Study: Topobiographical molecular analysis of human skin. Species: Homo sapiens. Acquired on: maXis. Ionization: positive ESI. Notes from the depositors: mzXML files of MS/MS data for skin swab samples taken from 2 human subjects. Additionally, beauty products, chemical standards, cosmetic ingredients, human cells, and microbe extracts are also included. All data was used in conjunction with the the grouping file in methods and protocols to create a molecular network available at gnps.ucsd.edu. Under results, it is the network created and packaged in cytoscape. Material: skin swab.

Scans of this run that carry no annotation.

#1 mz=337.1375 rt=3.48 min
```text
335.185  0.67
317.116  1.00
258.250  0.53
241.080  0.58
233.111  0.53
226.097  0.62
225.144  0.58
214.081  0.58
209.086  0.58
199.116  0.60
194.980  0.53
179.015  0.60
163.119  0.64
145.108  0.62
135.079  0.58
125.096  0.53
123.080  0.58
111.084  0.56
```

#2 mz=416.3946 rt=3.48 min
```text
398.200  0.49
397.228  0.59
323.175  0.47
320.652  0.51
288.084  0.53
273.174  0.45
259.168  0.47
233.076  1.00
225.100  0.45
219.138  0.51
219.102  0.51
212.127  0.49
211.104  0.53
193.083  0.43
175.042  0.45
149.092  0.77
133.063  0.43
113.058  0.49
```

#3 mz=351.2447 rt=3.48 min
```text
349.192  0.79
349.159  0.74
333.199  0.36
308.202  0.25
254.111  0.24
253.106  0.41
250.116  0.48
225.112  0.31
181.133  0.94
171.064  1.00
170.057  0.75
166.089  0.28
155.033  0.59
154.123  0.51
145.039  0.23
139.039  0.40
125.096  0.24
109.063  0.27
```

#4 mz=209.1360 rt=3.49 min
```text
185.083  0.08
179.076  0.08
171.876  0.08
153.090  0.16
150.065  0.09
149.132  0.09
149.094  0.10
149.060  1.00
147.118  0.07
145.041  0.07
133.100  0.07
133.054  0.07
127.076  0.07
120.090  0.07
105.067  0.10
105.033  0.41
99.044  0.15
95.049  0.08
```

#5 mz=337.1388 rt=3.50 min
```text
335.182  1.00
321.130  0.16
312.055  0.15
293.080  0.12
280.964  0.12
236.095  0.14
203.135  0.12
188.074  0.13
181.091  0.14
179.060  0.12
176.978  0.14
171.079  0.13
155.109  0.12
155.047  0.12
135.081  0.14
133.102  0.12
129.088  0.12
91.053  0.12
```

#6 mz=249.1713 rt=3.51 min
```text
247.115  0.61
247.083  0.81
229.091  0.64
229.068  1.00
218.085  0.58
200.257  0.58
191.136  0.94
185.091  0.64
173.100  0.64
167.106  0.56
167.076  0.72
160.991  0.56
157.057  0.83
137.025  0.64
123.090  0.72
119.014  0.56
115.056  0.56
111.015  0.61
```

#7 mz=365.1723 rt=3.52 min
```text
363.216  0.37
363.175  1.00
349.199  0.64
347.222  0.43
291.203  0.30
255.128  0.31
244.099  0.31
243.100  0.35
215.127  0.34
211.130  0.34
210.102  0.30
195.105  0.34
189.090  0.53
177.094  0.32
169.126  0.30
168.112  0.29
133.102  0.30
110.070  0.32
```

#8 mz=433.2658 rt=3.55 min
```text
379.190  0.10
362.185  0.09
361.179  0.30
350.184  0.15
349.182  0.37
308.175  0.17
307.170  1.00
283.177  0.08
245.134  0.10
233.078  0.10
213.126  0.11
187.112  0.20
173.100  0.10
147.081  0.11
141.067  0.10
131.048  0.12
108.052  0.09
107.049  0.55
```

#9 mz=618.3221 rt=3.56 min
```text
543.302  0.80
519.164  0.63
500.549  0.73
474.166  0.68
462.783  0.66
460.195  0.68
436.490  0.83
400.823  0.73
388.719  0.59
357.136  0.63
263.168  0.61
237.025  0.71
195.108  0.68
188.008  0.63
167.085  0.61
158.125  0.59
107.084  0.59
94.030  1.00
```

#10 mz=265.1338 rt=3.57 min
```text
247.093  0.07
235.098  0.18
223.097  0.11
218.088  0.13
217.086  0.50
206.093  0.09
205.086  1.00
203.069  0.29
191.068  0.07
190.061  0.52
174.063  0.18
173.060  0.95
156.059  0.06
155.061  0.06
147.043  0.09
145.065  0.20
128.061  0.09
115.055  0.28
```

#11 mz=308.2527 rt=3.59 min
```text
306.138  0.27
293.208  0.36
291.192  0.34
291.162  0.39
290.208  0.46
265.169  0.29
263.166  0.27
250.085  0.29
225.100  0.30
192.141  0.79
179.135  0.45
159.079  0.28
137.083  0.43
136.074  0.71
123.068  0.64
122.059  1.00
104.006  0.26
93.053  0.27
```

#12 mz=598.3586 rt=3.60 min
```text
595.673  0.10
595.356  0.18
595.314  0.12
569.229  0.10
468.528  0.10
441.146  0.16
422.145  0.09
416.230  0.10
416.169  0.09
371.113  0.09
247.136  0.12
221.049  0.12
196.990  0.11
185.076  0.12
184.073  1.00
124.999  0.19
107.049  0.12
104.112  0.09
```

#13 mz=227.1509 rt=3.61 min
```text
210.118  0.25
209.117  0.93
207.137  0.10
182.125  0.11
181.121  0.46
163.112  1.00
149.060  0.12
145.101  0.23
136.118  0.17
135.116  0.50
123.080  0.14
121.101  0.19
119.089  0.11
107.085  0.17
107.048  0.10
105.068  0.11
105.032  0.12
95.048  0.10
```

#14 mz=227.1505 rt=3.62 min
```text
225.112  0.16
210.124  0.21
209.151  0.28
209.116  0.92
193.127  0.14
181.122  0.57
164.118  0.26
163.112  1.00
151.110  0.14
149.061  0.48
145.101  0.27
135.116  0.27
121.101  0.17
109.100  0.13
107.084  0.14
105.068  0.15
105.033  0.18
95.086  0.15
```

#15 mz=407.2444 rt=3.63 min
```text
405.195  0.66
404.909  0.54
373.195  0.75
284.153  0.50
271.087  0.45
269.130  0.48
251.132  0.70
249.117  0.50
237.141  0.45
229.144  0.48
227.131  1.00
186.167  0.48
185.117  0.48
185.075  0.46
167.110  0.48
151.065  0.46
119.094  0.55
95.085  0.46
```

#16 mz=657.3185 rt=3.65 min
```text
344.100  0.08
343.102  0.44
340.159  0.07
339.157  0.09
322.149  0.07
321.144  0.10
297.153  0.09
216.075  0.07
199.060  0.10
191.072  0.08
182.054  0.18
181.048  1.00
153.053  0.18
140.048  0.11
129.069  0.07
125.056  0.07
121.067  0.08
107.049  0.11
```

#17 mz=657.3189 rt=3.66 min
```text
480.264  0.07
405.158  0.12
351.198  0.08
344.106  0.13
343.101  0.78
339.166  0.11
321.149  0.12
315.154  0.14
283.080  0.09
267.843  0.09
201.093  0.08
199.064  0.09
182.053  0.16
181.049  1.00
157.064  0.10
149.059  0.07
140.049  0.10
107.049  0.14
```

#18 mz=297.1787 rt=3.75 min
```text
280.143  0.16
279.138  1.00
261.125  0.19
238.093  0.15
237.091  0.71
225.094  0.13
223.076  0.18
219.079  0.12
213.089  0.10
211.075  0.17
209.116  0.14
205.065  0.10
199.078  0.08
194.073  0.08
190.076  0.10
189.068  0.10
165.068  0.10
153.070  0.14
```

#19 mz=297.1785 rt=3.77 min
```text
295.184  0.16
289.155  0.13
280.139  0.20
279.135  1.00
261.124  0.19
237.090  0.59
225.089  0.15
223.076  0.17
219.077  0.19
211.074  0.33
209.118  0.22
199.074  0.19
195.077  0.23
190.076  0.13
152.061  0.16
149.129  0.14
128.061  0.13
99.080  0.20
```

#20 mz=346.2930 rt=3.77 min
```text
312.225  0.22
311.220  1.00
293.212  0.51
276.197  0.13
275.200  0.31
212.170  0.16
211.169  0.62
193.159  0.14
169.125  0.17
164.075  0.15
163.073  0.13
155.108  0.15
151.111  0.14
150.102  0.15
149.096  0.12
131.085  0.12
127.077  0.14
105.069  0.15
```

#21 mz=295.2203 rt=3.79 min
```text
293.173  0.23
279.141  0.11
277.222  0.11
277.178  0.16
257.252  0.11
236.123  0.12
210.121  0.18
209.117  1.00
203.177  0.10
197.112  0.11
183.137  0.15
181.118  0.22
155.104  0.32
152.056  0.10
125.098  0.10
119.086  0.17
107.091  0.10
95.087  0.10
```

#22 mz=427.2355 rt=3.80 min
```text
425.214  1.00
411.264  0.14
408.216  0.15
392.214  0.16
384.114  0.14
378.105  0.16
373.357  0.14
355.087  0.12
303.087  0.12
283.208  0.22
209.081  0.18
192.112  0.12
167.105  0.18
167.069  0.13
167.041  0.12
153.090  0.12
143.087  0.12
123.047  0.12
```

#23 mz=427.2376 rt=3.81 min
```text
425.215  1.00
425.145  0.10
409.189  0.12
395.243  0.12
377.224  0.20
270.299  0.10
265.146  0.10
239.083  0.10
225.109  0.13
198.021  0.13
190.130  0.10
185.122  0.12
170.091  0.12
151.031  0.11
129.077  0.10
123.045  0.11
109.062  0.10
105.039  0.10
```

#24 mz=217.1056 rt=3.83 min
```text
201.108  0.55
199.135  0.79
185.127  0.46
183.100  0.46
181.128  0.48
173.095  0.45
163.114  0.54
153.127  0.61
145.095  0.64
136.942  0.57
135.116  1.00
135.080  0.45
132.962  0.46
122.075  0.43
113.962  0.45
111.049  0.45
106.036  0.59
105.034  0.68
```

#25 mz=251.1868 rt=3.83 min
```text
249.143  0.70
240.121  0.46
235.087  0.32
233.152  1.00
219.099  0.33
215.074  0.44
205.121  0.46
193.169  0.37
191.110  0.37
188.112  0.37
169.150  0.33
166.081  0.37
160.996  0.35
153.071  0.35
123.045  0.40
108.093  0.37
105.075  0.33
99.046  0.37
```

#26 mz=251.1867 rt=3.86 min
```text
249.146  0.92
235.136  0.61
233.150  0.39
232.071  0.55
215.022  0.66
211.095  0.66
211.017  0.63
210.085  0.55
207.047  0.53
204.089  0.82
191.109  0.76
176.051  0.53
151.114  0.61
149.094  0.58
145.068  0.53
123.083  0.68
105.071  0.55
105.031  1.00
```

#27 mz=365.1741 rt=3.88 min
```text
363.211  1.00
363.176  0.66
347.178  0.62
332.190  0.45
311.869  0.48
307.192  0.41
262.098  0.47
257.184  0.45
239.130  0.47
235.106  0.57
218.072  0.45
211.132  0.41
209.115  0.57
199.094  0.43
175.081  0.40
171.102  0.41
111.071  0.43
109.067  0.43
```

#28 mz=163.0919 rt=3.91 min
```text
145.104  0.03
106.037  0.12
105.034  1.00
```

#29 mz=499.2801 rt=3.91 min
```text
497.252  0.06
483.309  0.04
469.747  0.04
425.312  0.06
422.215  0.05
361.675  0.04
337.100  0.10
329.190  0.05
289.096  0.04
283.158  0.04
262.112  0.14
261.111  1.00
259.097  0.05
247.175  0.05
205.117  0.06
202.979  0.04
125.096  0.04
107.083  0.04
```

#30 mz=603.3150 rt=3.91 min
```text
585.542  0.09
529.339  0.09
511.678  0.10
408.125  0.10
388.146  0.09
366.138  0.17
365.191  0.11
365.136  1.00
337.098  0.12
310.221  0.14
287.124  0.10
273.190  0.09
261.109  0.16
197.009  0.11
169.046  0.10
160.059  0.09
105.067  0.13
103.055  0.13
```
